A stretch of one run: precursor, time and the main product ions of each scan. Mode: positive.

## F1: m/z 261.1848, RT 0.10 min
261.1849  999 / 149.0234  500 / 205.1241  64 / 87.0451  57 / 114.9460  47 / 93.0167  44 / 95.0407  43

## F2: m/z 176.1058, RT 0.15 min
135.0793  999 / 176.1057  842 / 134.0713  443 / 82.0532  324 / 88.0220  261 / 94.0541  235 / 87.0455  167 / 95.0618  162 / 108.0696  154 / 119.0868  65 / 149.0972  52 / 133.0654  52 / 161.0832  46 / 107.0502  44

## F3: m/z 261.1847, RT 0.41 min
261.1844  999 / 149.0232  672 / 150.0284  92 / 205.1243  80 / 244.0956  68 / 116.0540  61 / 140.1370  56 / 125.9010  55 / 244.9169  54

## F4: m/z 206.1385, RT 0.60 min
76.0764  999 / 206.1414  882 / 188.1282  457 / 102.0554  390 / 120.0811  390 / 125.0599  316 / 171.0652  306 / 170.1176  240 / 91.0547  194 / 95.0496  150 / 147.0441  133 / 153.0548  133 / 146.0603  124 / 166.0861  123

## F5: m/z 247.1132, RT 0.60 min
215.0890  999 / 247.1148  726 / 202.1438  389 / 216.0920  101 / 179.0000  101 / 205.0160  100 / 184.1360  75 / 118.0877  72 / 124.0872  54 / 95.0499  49 / 184.0993  45 / 99.0456  40 / 95.0868  37 / 84.0458  36

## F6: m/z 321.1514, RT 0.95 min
303.1411  999 / 321.1517  829 / 277.0959  624 / 304.1444  156 / 207.0543  126 / 233.0697  112 / 251.0797  105 / 206.0951  76 / 280.1800  61 / 163.0296  58 / 89.0608  49 / 189.0458  47 / 303.1082  47 / 260.1231  26

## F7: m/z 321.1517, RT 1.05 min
303.1411  999 / 321.1520  766 / 277.0956  669 / 233.0694  160 / 304.1443  155 / 207.0538  119 / 251.0794  115 / 280.1753  105 / 263.0692  49 / 303.1080  45 / 163.0300  44 / 209.0818  41 / 189.0462  40 / 277.0684  32

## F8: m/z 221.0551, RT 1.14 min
221.0579  999 / 172.9523  448 / 216.9785  343 / 91.0548  284 / 198.9704  263 / 163.0754  209 / 102.0928  200 / 190.9631  192 / 154.9436  190 / 141.0906  182 / 181.0520  156 / 181.0869  155 / 123.0821  150 / 123.1183  147

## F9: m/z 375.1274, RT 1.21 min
375.1254  999 / 102.0917  367 / 317.1211  182 / 313.1306  103 / 329.1059  90 / 137.0609  84 / 123.1177  42 / 86.0977  41 / 123.0453  41 / 299.0952  39 / 357.1212  31 / 231.0874  31 / 217.0830  30 / 315.1103  26

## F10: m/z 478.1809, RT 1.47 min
159.0764  999 / 176.1030  711 / 113.0725  130 / 160.0806  68 / 115.0882  67 / 177.1084  49 / 116.0724  47 / 151.0406  41 / 114.0561  19 / 303.0901  16 / 139.0401  13 / 153.0914  13 / 147.0455  11 / 123.0450  11

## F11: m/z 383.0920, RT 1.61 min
383.0937  999 / 183.1130  231 / 252.1342  118 / 123.1170  81 / 215.0352  61 / 233.0449  55 / 89.0611  49 / 127.0404  47 / 126.0566  44 / 171.1035  42 / 81.0710  39 / 139.0403  25 / 140.0693  22 / 103.0406  21

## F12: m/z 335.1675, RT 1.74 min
303.1411  999 / 335.1673  464 / 304.1444  167 / 305.1462  18

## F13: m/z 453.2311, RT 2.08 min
453.2305  999 / 435.2198  720 / 436.2234  197 / 412.2539  159 / 89.0581  55 / 133.0835  30 / 87.0425  30 / 139.0364  26 / 86.0584  25 / 123.0417  20 / 89.0644  20 / 437.2275  17 / 167.0676  17 / 151.0366  17

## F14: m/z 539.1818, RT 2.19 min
181.0495  999 / 479.2465  493 / 480.2500  134 / 151.0391  129 / 175.0365  107 / 182.0532  106 / 325.0927  53 / 199.0596  49 / 89.0611  44 / 167.0724  42 / 133.0878  42 / 523.2807  39 / 329.0887  37 / 156.0134  36

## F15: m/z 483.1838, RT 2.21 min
483.1839  999 / 87.0446  13 / 137.0597  13 / 351.1430  7 / 138.0634  6 / 303.0858  6 / 275.0726  5 / 114.0915  5 / 184.0733  5

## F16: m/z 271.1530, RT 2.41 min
271.1515  999 / 193.1223  184 / 235.1328  150 / 97.0652  141 / 99.0445  134 / 135.0805  129 / 211.0755  125 / 253.1430  105 / 217.1221  100 / 109.0651  97 / 175.1115  97 / 165.0720  96 / 183.0828  95 / 141.0910  92

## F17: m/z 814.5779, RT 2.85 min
814.5773  999 / 181.0518  10 / 89.0611  9 / 81.0347  8 / 95.0499  7

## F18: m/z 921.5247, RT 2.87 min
921.5234  999

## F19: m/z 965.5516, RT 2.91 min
965.5496  999 / 181.0522  10

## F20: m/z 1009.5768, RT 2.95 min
1009.5756  999 / 181.0524  11

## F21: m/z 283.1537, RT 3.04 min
265.1431  999 / 283.1512  786 / 99.0445  782 / 223.1326  773 / 247.1364  607 / 205.1222  507 / 101.0601  401 / 137.0962  290 / 121.0286  262 / 114.0916  260 / 95.0496  258 / 95.0860  248 / 109.0651  237 / 97.0652  236

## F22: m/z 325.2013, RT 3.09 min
99.0445  999 / 325.2040  922 / 109.0651  637 / 125.0963  630 / 107.0859  585 / 123.0806  574 / 289.1841  441 / 307.1952  429 / 127.0755  429 / 95.0496  426 / 95.0860  420 / 137.0598  414 / 205.1222  394 / 135.0804  382

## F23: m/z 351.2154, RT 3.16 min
351.2200  999 / 99.0444  82 / 293.1723  72 / 109.0651  69 / 123.0806  62 / 125.0962  62 / 333.2098  61 / 107.0859  54 / 135.0805  48 / 149.0961  47 / 153.0910  45 / 95.0860  45 / 93.0703  42 / 183.1017  41

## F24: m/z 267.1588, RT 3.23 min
267.1575  999 / 99.0445  565 / 249.1483  418 / 209.1170  380 / 123.0807  352 / 109.0651  323 / 183.1015  313 / 95.0861  299 / 107.0858  289 / 231.1378  284 / 93.0703  282 / 81.0705  281 / 145.1011  273 / 119.0858  270

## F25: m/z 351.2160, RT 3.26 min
351.2200  999 / 153.0909  194 / 99.0445  185 / 109.0651  100 / 125.0962  83 / 193.1222  78 / 211.1324  75 / 107.0859  73 / 167.1066  71 / 333.2104  67 / 183.1016  62 / 135.0804  61 / 123.0806  61 / 93.0704  57

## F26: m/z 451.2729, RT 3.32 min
451.2713  999 / 433.2610  54 / 89.0602  52 / 335.1866  47 / 125.0962  46 / 251.1252  44 / 393.2275  41 / 99.0444  33 / 137.0595  33 / 133.0861  31 / 109.0650  31 / 95.0859  29 / 107.0859  29 / 435.2752  27

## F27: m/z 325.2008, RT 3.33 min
99.0445  999 / 123.0806  766 / 107.0859  690 / 109.0650  627 / 125.0962  623 / 95.0860  574 / 93.0704  558 / 127.1118  547 / 325.2041  502 / 119.0858  501 / 121.1013  477 / 107.0494  474 / 133.1011  471 / 135.0806  461

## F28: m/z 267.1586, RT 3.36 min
267.1575  999 / 99.0444  816 / 249.1479  748 / 209.1171  560 / 107.0858  510 / 121.1014  479 / 109.0650  467 / 81.0704  444 / 93.0704  433 / 135.0805  421 / 95.0859  416 / 231.1374  413 / 85.0653  403 / 167.1069  403

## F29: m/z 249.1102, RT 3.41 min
249.1137  999 / 93.0703  94 / 99.0444  83 / 145.1013  72 / 85.0653  70 / 109.0650  70 / 133.1012  69 / 123.0806  63 / 231.1382  63 / 175.1116  63 / 233.1537  61 / 191.1064  60 / 107.0857  59 / 95.0860  58

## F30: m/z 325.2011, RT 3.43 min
123.0806  999 / 99.0445  910 / 183.1017  842 / 109.0651  761 / 107.0859  760 / 95.0860  731 / 267.1589  687 / 125.0962  677 / 325.2037  656 / 93.0704  652 / 97.0652  631 / 127.1119  625 / 81.0705  623 / 83.0497  611

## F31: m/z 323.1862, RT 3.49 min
323.1881  999 / 135.0805  520 / 99.0445  454 / 123.0807  432 / 107.0859  431 / 109.0651  394 / 95.0860  374 / 93.0703  371 / 86.0970  335 / 95.0496  322 / 149.0961  318 / 83.0497  313 / 91.0547  313 / 81.0705  311

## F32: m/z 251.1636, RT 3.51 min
251.1619  999 / 93.0704  182 / 133.1013  140 / 107.0859  131 / 123.0807  124 / 233.1531  121 / 175.1116  114 / 109.0652  111 / 151.1118  110 / 125.0963  108 / 85.0654  99 / 99.0445  94 / 95.0860  90 / 147.1167  90

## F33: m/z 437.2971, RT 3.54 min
437.2914  999 / 419.2812  45 / 95.0860  35 / 125.0963  31 / 123.0806  30 / 107.0859  29 / 89.0603  27 / 109.0651  27 / 95.0496  26 / 99.0443  26 / 81.0705  24 / 93.0702  21 / 209.0786  21 / 97.0652  21

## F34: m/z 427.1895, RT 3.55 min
427.1924  999 / 177.0545  149 / 125.0962  147 / 99.0445  126 / 89.0602  124 / 123.0442  123 / 139.0752  108 / 109.0650  95 / 107.0859  95 / 275.1273  92 / 123.0806  87 / 83.0497  82 / 93.0703  79 / 95.0860  78

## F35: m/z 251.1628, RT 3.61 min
251.1620  999 / 93.0704  202 / 133.1012  181 / 169.1223  169 / 123.0806  122 / 233.1531  119 / 151.1118  118 / 85.0653  113 / 175.1117  100 / 125.0962  86 / 109.0651  78 / 107.0858  77 / 111.0808  75 / 105.0703  72

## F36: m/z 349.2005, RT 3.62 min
349.1987  999 / 101.0601  204 / 99.0445  104 / 333.2052  85 / 175.0730  78 / 183.1017  75 / 107.0859  70 / 109.0651  62 / 95.0860  62 / 123.0806  59 / 209.1170  57 / 149.0960  57 / 125.0961  53 / 293.1744  52

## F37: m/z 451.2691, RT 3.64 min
451.2678  999 / 335.1825  420 / 393.2244  144 / 336.1859  96 / 251.1252  69 / 433.2577  66 / 377.1935  62 / 309.1670  42 / 394.2286  39 / 137.0596  32 / 125.0946  29 / 349.1981  28 / 99.0430  27 / 165.0902  24

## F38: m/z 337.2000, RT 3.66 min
337.1984  999 / 107.0858  87 / 99.0444  83 / 95.0860  79 / 125.0963  76 / 279.2401  71 / 123.0805  67 / 109.0652  65 / 135.0806  61 / 81.0704  60 / 126.0527  58 / 319.1945  56 / 95.0495  56 / 93.0703  55

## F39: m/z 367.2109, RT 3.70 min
367.2144  999 / 99.0444  301 / 107.0858  197 / 109.0651  191 / 123.0806  190 / 101.0601  185 / 81.0705  168 / 95.0859  168 / 95.0496  157 / 125.0963  155 / 89.0603  154 / 93.0703  154 / 97.0653  148 / 349.1992  144

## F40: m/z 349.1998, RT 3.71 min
349.1985  999 / 125.0962  62 / 99.0445  60 / 333.2113  55 / 251.1253  44 / 183.1017  41 / 109.0651  38 / 149.0961  37 / 107.0858  35 / 315.1953  35 / 123.0806  35 / 93.0703  34 / 95.0859  29 / 209.1165  29

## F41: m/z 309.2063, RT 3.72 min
205.1223  999 / 309.2091  941 / 223.1329  835 / 291.1945  806 / 99.0445  801 / 127.1119  507 / 107.0859  411 / 109.0651  386 / 123.0806  374 / 125.0962  356 / 163.1118  332 / 273.1889  323 / 95.0860  317 / 93.0704  312

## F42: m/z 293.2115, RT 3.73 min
107.0859  999 / 99.0444  878 / 95.0860  847 / 251.1064  842 / 149.0960  793 / 81.0704  777 / 123.0806  762 / 127.1118  749 / 93.0704  748 / 125.0963  742 / 109.0651  733 / 99.0808  733 / 121.1013  725 / 293.2150  706

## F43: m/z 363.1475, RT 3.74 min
363.1494  999 / 335.1192  765 / 167.0702  344 / 336.1226  211 / 262.0905  98 / 294.0798  51 / 168.0736  39 / 279.0932  32 / 318.1095  26 / 95.0861  26 / 91.0546  24 / 263.0944  24 / 95.0496  23 / 81.0705  21

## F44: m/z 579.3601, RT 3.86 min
579.3543  999 / 125.0963  109 / 89.0603  95 / 463.2676  90 / 167.0698  85 / 521.3096  74 / 191.0701  70 / 109.0650  62 / 99.0444  59 / 137.0598  57 / 107.0859  56 / 93.0702  56 / 561.3514  55 / 95.0860  54

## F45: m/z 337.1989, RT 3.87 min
337.1978  999 / 95.0860  104 / 107.0858  87 / 123.0806  84 / 93.0704  72 / 125.0962  70 / 81.0704  69 / 99.0444  67 / 95.0496  66 / 133.1011  65 / 119.0856  62 / 109.1014  62 / 109.0651  59 / 121.1013  56

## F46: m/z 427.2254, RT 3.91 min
427.2278  999 / 125.0962  263 / 99.0445  230 / 107.0858  190 / 81.0705  166 / 93.0703  162 / 95.0860  147 / 109.0651  145 / 89.0602  144 / 123.0806  133 / 83.0498  132 / 109.1015  132 / 121.1013  119 / 123.0442  116

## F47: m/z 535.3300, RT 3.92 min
535.3278  999 / 125.0963  77 / 137.0598  63 / 419.2428  62 / 309.1656  57 / 107.0859  55 / 517.3171  53 / 477.2863  45 / 99.0446  42 / 81.0706  41 / 335.1815  40 / 95.0861  40 / 123.0809  38 / 89.0603  38

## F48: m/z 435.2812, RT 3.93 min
435.2786  999 / 167.0702  66 / 125.0964  64 / 209.0801  61 / 99.0444  58 / 177.0546  57 / 95.0860  56 / 89.0604  53 / 377.2309  52 / 107.0859  52 / 81.0705  50 / 93.0703  49 / 109.0652  48 / 123.0808  47

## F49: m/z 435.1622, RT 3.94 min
435.1635  999 / 125.0962  73 / 167.0704  69 / 99.0445  60 / 107.0858  59 / 209.0807  54 / 95.0860  51 / 89.0602  51 / 121.0650  47 / 93.0705  46 / 149.0597  43 / 81.0705  43 / 153.0909  42 / 109.0653  41

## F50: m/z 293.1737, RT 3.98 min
293.1771  999 / 107.0859  539 / 99.0445  486 / 93.0704  457 / 95.0859  453 / 123.0807  437 / 99.0810  358 / 109.0652  343 / 81.0705  341 / 133.1013  338 / 123.0418  337 / 119.0857  335 / 147.1169  329 / 105.0702  327

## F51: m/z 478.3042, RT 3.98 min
125.0962  999 / 89.0602  938 / 107.0858  828 / 83.0497  812 / 99.0445  715 / 101.0601  641 / 109.0652  637 / 93.0704  614 / 95.0862  600 / 227.1274  590 / 109.1016  572 / 123.0807  520 / 85.0653  519 / 81.0704  506

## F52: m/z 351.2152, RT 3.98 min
351.2145  999 / 95.0861  120 / 107.0859  120 / 99.0445  113 / 333.2104  97 / 123.0806  96 / 125.0962  87 / 93.0704  86 / 109.0651  85 / 121.1015  82 / 81.0706  77 / 85.0654  74 / 133.1013  73 / 109.1016  71

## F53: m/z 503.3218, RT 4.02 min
503.3193  999 / 99.0445  36 / 125.0963  35 / 89.0603  29 / 107.0859  28 / 109.0651  25 / 123.0807  24 / 93.0703  21 / 109.1014  20 / 95.0858  20 / 119.0859  20 / 227.1272  20 / 149.0980  18 / 83.0497  17

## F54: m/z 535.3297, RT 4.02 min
535.3299  999 / 125.0963  85 / 89.0603  69 / 137.0600  67 / 335.1825  64 / 107.0857  55 / 309.1671  54 / 123.0807  49 / 109.0651  48 / 517.3194  47 / 419.2437  42 / 93.0704  42 / 401.2172  40 / 95.0496  40

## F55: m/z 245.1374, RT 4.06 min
125.0962  999 / 189.1120  842 / 97.1016  721 / 124.0870  307 / 115.0756  257 / 83.0861  252 / 107.0858  242 / 227.1307  182 / 171.1016  175 / 81.0704  124 / 135.0804  122 / 97.0651  103 / 153.0907  102 / 93.0704  90

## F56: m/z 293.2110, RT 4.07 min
219.1742  999 / 293.2152  677 / 209.1171  552 / 95.0496  425 / 151.1117  418 / 95.0860  411 / 220.1778  397 / 107.0858  369 / 99.0809  339 / 93.0703  316 / 149.0960  315 / 163.1116  312 / 81.0704  303 / 119.0857  302

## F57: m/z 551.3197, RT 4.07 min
551.3191  999 / 335.1819  264 / 184.0733  237 / 125.0963  198 / 359.1474  177 / 327.1214  144 / 123.0805  138 / 251.1252  131 / 107.0859  130 / 109.0652  122 / 99.0444  117 / 89.0603  117 / 95.0859  116 / 137.0597  115

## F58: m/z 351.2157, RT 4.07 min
351.2140  999 / 107.0859  98 / 95.0859  91 / 93.0703  79 / 99.0444  72 / 123.0806  70 / 109.0651  69 / 81.0704  66 / 119.0856  60 / 125.0962  60 / 109.1014  59 / 333.2108  54 / 167.1067  54 / 121.1013  48

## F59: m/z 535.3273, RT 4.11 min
535.3293  999 / 125.0962  101 / 89.0602  85 / 227.1272  72 / 107.0859  67 / 419.2428  63 / 137.0596  61 / 99.0444  60 / 97.1015  59 / 477.2845  58 / 111.0807  54 / 115.0754  54 / 93.0702  53 / 95.0860  52

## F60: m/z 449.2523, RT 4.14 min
449.2487  999 / 227.1273  186 / 125.0962  154 / 99.0446  152 / 107.0859  136 / 193.1205  125 / 95.0860  113 / 81.0705  104 / 189.1144  103 / 123.0808  100 / 93.0704  100 / 351.2198  99 / 109.1014  92 / 165.0906  90

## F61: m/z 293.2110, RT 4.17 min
293.2154  999 / 151.1118  760 / 93.0704  574 / 95.0496  564 / 95.0860  502 / 107.0858  479 / 123.0805  402 / 81.0705  389 / 136.0506  358 / 275.2048  357 / 127.1118  350 / 107.0495  343 / 99.0808  340 / 109.1015  338

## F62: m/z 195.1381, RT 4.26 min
109.1015  999 / 95.0860  765 / 81.0704  677 / 93.0704  662 / 149.1326  585 / 195.1407  577 / 107.0859  520 / 111.0807  506 / 89.0603  483 / 135.1169  468 / 121.1015  371 / 167.1431  368 / 133.1012  325 / 139.0755  317

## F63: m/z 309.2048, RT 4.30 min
309.2091  999 / 99.0445  752 / 291.1947  551 / 95.0860  496 / 193.1222  442 / 107.0859  438 / 93.0704  417 / 123.0807  386 / 125.0962  370 / 99.0809  357 / 109.1016  345 / 109.0651  339 / 121.1014  331 / 81.0705  313

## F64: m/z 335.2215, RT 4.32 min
335.2249  999 / 107.0859  84 / 317.2155  77 / 95.0860  70 / 81.0705  61 / 125.0962  60 / 133.1012  59 / 93.0704  58 / 99.0808  57 / 119.0857  55 / 151.1135  55 / 109.0652  52 / 123.0806  50 / 105.0702  49

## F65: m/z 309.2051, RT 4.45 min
291.1949  999 / 309.2090  934 / 95.0860  799 / 99.0809  755 / 107.0858  753 / 123.0806  724 / 81.0704  646 / 99.0444  633 / 109.0650  625 / 93.0703  612 / 125.0962  595 / 109.1014  579 / 98.9846  547 / 193.1222  547

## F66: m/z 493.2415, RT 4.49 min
107.0858  999 / 125.0962  906 / 99.0445  880 / 95.0860  815 / 93.0704  781 / 81.0704  752 / 109.1014  749 / 109.0663  724 / 123.0807  724 / 135.0805  702 / 89.0611  695 / 149.0980  659 / 95.0495  629 / 121.1013  602

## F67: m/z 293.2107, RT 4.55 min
107.0859  999 / 177.1637  988 / 121.1014  917 / 275.2000  885 / 95.0860  823 / 151.1117  779 / 81.0705  742 / 93.0704  709 / 125.0962  690 / 95.0496  659 / 123.0806  578 / 109.1015  541 / 133.1013  497 / 99.0808  497

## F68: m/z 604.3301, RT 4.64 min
227.1321  999 / 213.1160  612 / 569.3110  568 / 189.1154  566 / 125.0980  564 / 123.0824  500 / 399.2111  338 / 97.1028  336 / 83.0870  306 / 383.2152  305 / 413.2272  300 / 175.0994  253 / 95.0872  251 / 81.0713  232

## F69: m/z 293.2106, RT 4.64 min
151.1116  999 / 275.1999  892 / 95.0860  883 / 107.0858  834 / 81.0704  768 / 93.0703  707 / 163.1116  659 / 99.0808  655 / 121.1012  645 / 95.0506  562 / 109.1014  548 / 133.1012  541 / 149.0960  533 / 277.2205  492

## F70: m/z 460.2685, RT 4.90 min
119.0857  999 / 135.0805  247 / 120.0890  112 / 107.0859  74 / 415.2106  47 / 125.0962  44 / 89.0602  37 / 227.1273  33 / 281.1381  30 / 91.0547  26 / 97.1015  25 / 129.0546  24 / 136.0839  24 / 95.0860  24

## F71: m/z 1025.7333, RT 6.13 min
1025.7318  999 / 89.0610  16 / 117.0926  14 / 173.1561  13 / 87.0455  12 / 115.0769  5

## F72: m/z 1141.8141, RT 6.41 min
1141.8156  999 / 173.1547  21 / 117.0917  20 / 115.1126  19 / 174.1574  15 / 89.0604  14 / 878.9935  12 / 287.2747  10 / 474.4648  9 / 324.7293  8

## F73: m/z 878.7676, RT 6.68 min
283.2629  999 / 311.2941  209 / 284.2663  199 / 89.0602  92 / 312.2973  68 / 85.1017  47 / 878.7653  44 / 133.0859  38 / 117.0911  27 / 97.1017  26 / 83.0862  24 / 95.0859  19 / 111.1180  13 / 177.1146  13

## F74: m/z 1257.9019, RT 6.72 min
1257.8975  999 / 173.1554  61 / 473.9285  38 / 544.8964  35 / 117.0920  35 / 961.3839  33 / 168.9065  26

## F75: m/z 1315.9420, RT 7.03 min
1315.9392  999 / 1056.7062  48 / 1017.0229  40 / 725.6971  39 / 386.2072  33

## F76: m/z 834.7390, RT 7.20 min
283.2629  999 / 311.2941  254 / 284.2664  203 / 89.0602  80 / 312.2974  58 / 834.7396  47 / 85.1018  44 / 117.0912  29 / 97.1015  24 / 133.0861  24 / 83.0860  17 / 87.0446  14 / 81.0706  13 / 95.0868  13

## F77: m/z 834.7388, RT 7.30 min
283.2628  999 / 311.2941  215 / 284.2662  204 / 89.0601  71 / 312.2972  58 / 834.7430  34 / 85.1018  34 / 117.0911  32 / 133.0858  23 / 87.0446  21 / 83.0868  19 / 97.1024  18 / 115.0767  14 / 285.2738  13

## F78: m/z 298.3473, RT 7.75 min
298.3464  999 / 184.8888  174 / 158.1926  32 / 185.8892  25 / 186.2214  21 / 90.9781  20 / 80.9491  11 / 252.8788  10 / 162.9992  6

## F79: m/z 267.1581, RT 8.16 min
244.8855  999 / 267.1562  639 / 216.8911  488 / 234.9054  340 / 245.8905  135 / 220.9092  122 / 99.0452  108 / 209.1186  75 / 95.0865  66 / 231.1407  58 / 249.1507  56 / 121.1024  55 / 188.8972  54 / 220.8876  53

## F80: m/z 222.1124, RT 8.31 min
200.9753  999 / 155.9746  803 / 222.1160  615 / 177.9563  575 / 200.0169  427 / 141.9585  422 / 159.9691  402 / 156.9847  398 / 113.9641  396 / 119.0497  280 / 137.9660  183 / 174.9955  175 / 178.1249  156 / 132.9603  151

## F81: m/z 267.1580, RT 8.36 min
244.8857  999 / 267.1613  792 / 216.8909  588 / 234.9014  283 / 245.8907  177 / 99.0451  148 / 249.1505  81 / 95.0867  72 / 243.8922  70 / 209.1203  68 / 149.0977  66 / 191.1087  65 / 109.0660  60 / 188.8980  57

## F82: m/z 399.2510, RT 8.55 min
199.0760  999 / 299.1670  400 / 101.0976  394 / 98.9856  270 / 83.0868  258 / 143.0121  228 / 129.0563  121 / 140.0696  108 / 300.1690  87 / 101.0608  80 / 125.0009  80 / 371.9148  67 / 78.9216  54

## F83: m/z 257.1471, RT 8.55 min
140.0682  999 / 234.9558  126 / 197.8918  61 / 141.0730  53 / 257.1496  52 / 253.8831  48 / 194.9465  41 / 200.9208  36 / 123.1186  29 / 95.0870  29 / 218.9313  29 / 215.9033  26 / 217.9615  26 / 83.0866  23

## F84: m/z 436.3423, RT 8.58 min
149.0234  999 / 167.0362  154 / 150.0282  127 / 167.0233  34 / 409.9786  31 / 196.0714  31 / 300.7533  30 / 277.0069  29 / 76.0899  29

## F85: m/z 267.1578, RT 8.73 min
267.1565  999 / 244.8858  894 / 216.8905  550 / 234.9049  240 / 209.1204  182 / 245.8882  120 / 123.0813  85 / 249.1523  82 / 99.0452  69 / 125.0606  67 / 191.1080  62 / 137.1238  54 / 231.1407  51 / 81.0711  48

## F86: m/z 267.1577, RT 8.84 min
267.1563  999 / 244.8855  938 / 216.8909  481 / 234.9053  263 / 209.1192  108 / 99.0451  91 / 249.1515  89 / 109.0660  86 / 123.0813  85 / 243.8924  74 / 95.0867  70 / 220.9090  69 / 189.1302  65 / 81.0712  60

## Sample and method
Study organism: Homo sapiens
MS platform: Q Exactive
Preparation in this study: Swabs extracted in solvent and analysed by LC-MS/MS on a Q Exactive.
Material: car surface swab
Area: passenger
Dataset: MS Group 3 through 3
